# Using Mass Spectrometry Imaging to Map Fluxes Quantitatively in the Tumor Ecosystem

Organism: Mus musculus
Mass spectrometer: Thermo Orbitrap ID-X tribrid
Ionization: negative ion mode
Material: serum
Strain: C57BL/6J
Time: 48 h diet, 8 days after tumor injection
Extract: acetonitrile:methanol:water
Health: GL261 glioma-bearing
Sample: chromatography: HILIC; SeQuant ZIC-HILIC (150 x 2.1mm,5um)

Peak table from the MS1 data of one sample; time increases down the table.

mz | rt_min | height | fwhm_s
150.001 | 5.21 | 2.6e3 | 15
135.045 | 5.21 | 2.5e3 | 51
125.899 | 5.24 | 1.1e5 | 6
340.984 | 5.24 | 1.2e4 | 9
341.145 | 5.24 | 1.1e4 | 9
174.955 | 5.24 | 1.1e4 | 13
171.066 | 5.24 | 1.1e4 | 15
156.944 | 5.24 | 8.8e3 | 13
239.140 | 5.24 | 3.1e3 | 54
232.926 | 5.28 | 1.1e5 | 11
94.982 | 5.28 | 3.2e4 | 19
245.043 | 5.28 | 2.0e4 | 9
194.940 | 5.28 | 1.9e4 | 11
474.843 | 5.28 | 1.7e4 | 15
223.798 | 5.28 | 8.9e3 | 32
116.929 | 5.28 | 6.4e3 | 6
210.934 | 5.28 | 4.6e3 | 15
300.039 | 5.28 | 4.2e3 | 9
332.883 | 5.28 | 4.0e3 | 9
234.931 | 5.28 | 2.9e3 | 9
170.997 | 5.28 | 2.7e3 | 17
269.212 | 5.28 | 2.6e3 | 51
166.055 | 5.31 | 1.3e5 | 15
130.088 | 5.31 | 4.8e4 | 28
292.892 | 5.31 | 4.6e4 | 11
96.977 | 5.31 | 2.9e4 | 19
310.903 | 5.31 | 2.4e4 | 11
336.899 | 5.31 | 2.0e4 | 19
174.957 | 5.31 | 1.9e4 | 30
155.947 | 5.31 | 1.7e4 | 9
235.954 | 5.31 | 1.6e4 | 15
241.217 | 5.31 | 1.6e4 | 103
173.958 | 5.31 | 1.5e4 | 13
279.233 | 5.31 | 1.3e4 | 125
171.104 | 5.31 | 1.2e4 | 30
129.056 | 5.31 | 1.1e4 | 11
194.906 | 5.31 | 1.0e4 | 15
128.036 | 5.31 | 9.8e3 | 32
396.866 | 5.31 | 8.7e3 | 17
176.929 | 5.31 | 8.1e3 | 11
221.801 | 5.31 | 7.5e3 | 21
117.020 | 5.31 | 6.9e3 | 17
77.969 | 5.31 | 6.6e3 | 13
195.056 | 5.31 | 6.5e3 | 9
378.006 | 5.31 | 5.9e3 | 9
225.796 | 5.31 | 5.4e3 | 26
130.931 | 5.31 | 5.4e3 | 37
254.015 | 5.31 | 5.4e3 | 23
233.924 | 5.31 | 5.4e3 | 11
225.798 | 5.31 | 5.1e3 | 23
221.803 | 5.31 | 5.0e3 | 21
213.188 | 5.31 | 4.1e3 | 47
261.134 | 5.31 | 4.1e3 | 9
96.985 | 5.31 | 4.0e3 | 54
276.935 | 5.31 | 4.0e3 | 9
311.902 | 5.31 | 3.9e3 | 9
259.999 | 5.31 | 3.8e3 | 19
146.908 | 5.31 | 3.7e3 | 30
80.965 | 5.31 | 3.5e3 | 19
258.921 | 5.31 | 3.2e3 | 34
297.153 | 5.31 | 3.2e3 | 54
258.995 | 5.31 | 3.2e3 | 17
473.847 | 5.31 | 3.1e3 | 15
416.875 | 5.31 | 3.1e3 | 15
103.038 | 5.31 | 3.1e3 | 28
260.036 | 5.31 | 2.8e3 | 21
127.948 | 5.31 | 2.7e3 | 62
201.072 | 5.35 | 9.0e4 | 9
157.124 | 5.35 | 8.4e4 | 54
254.982 | 5.35 | 3.3e4 | 19
168.078 | 5.35 | 3.2e4 | 9
261.002 | 5.35 | 1.4e4 | 19
377.003 | 5.35 | 1.2e4 | 9
253.217 | 5.35 | 1.0e4 | 127
352.984 | 5.35 | 1.0e4 | 6
269.249 | 5.35 | 8.1e3 | 32
85.030 | 5.35 | 7.0e3 | 28
73.030 | 5.35 | 5.7e3 | 13
257.992 | 5.35 | 5.5e3 | 19
177.040 | 5.35 | 4.7e3 | 9
258.109 | 5.35 | 4.6e3 | 11
78.967 | 5.35 | 4.5e3 | 52
254.018 | 5.35 | 4.2e3 | 15
205.833 | 5.35 | 4.2e3 | 28
224.985 | 5.35 | 4.2e3 | 17
313.930 | 5.35 | 3.9e3 | 11
379.009 | 5.35 | 3.2e3 | 13
115.077 | 5.35 | 2.9e3 | 87
98.956 | 5.35 | 2.8e3 | 52
261.137 | 5.35 | 2.8e3 | 9
225.161 | 5.35 | 2.6e3 | 39
331.003 | 5.39 | 1.9e4 | 11
214.833 | 5.39 | 1.8e4 | 32
118.993 | 5.39 | 1.5e4 | 52
101.025 | 5.39 | 1.2e4 | 17
259.119 | 5.39 | 8.7e3 | 11
274.105 | 5.39 | 7.2e3 | 11
179.019 | 5.39 | 5.4e3 | 17
179.021 | 5.39 | 5.0e3 | 13
114.937 | 5.39 | 5.0e3 | 28
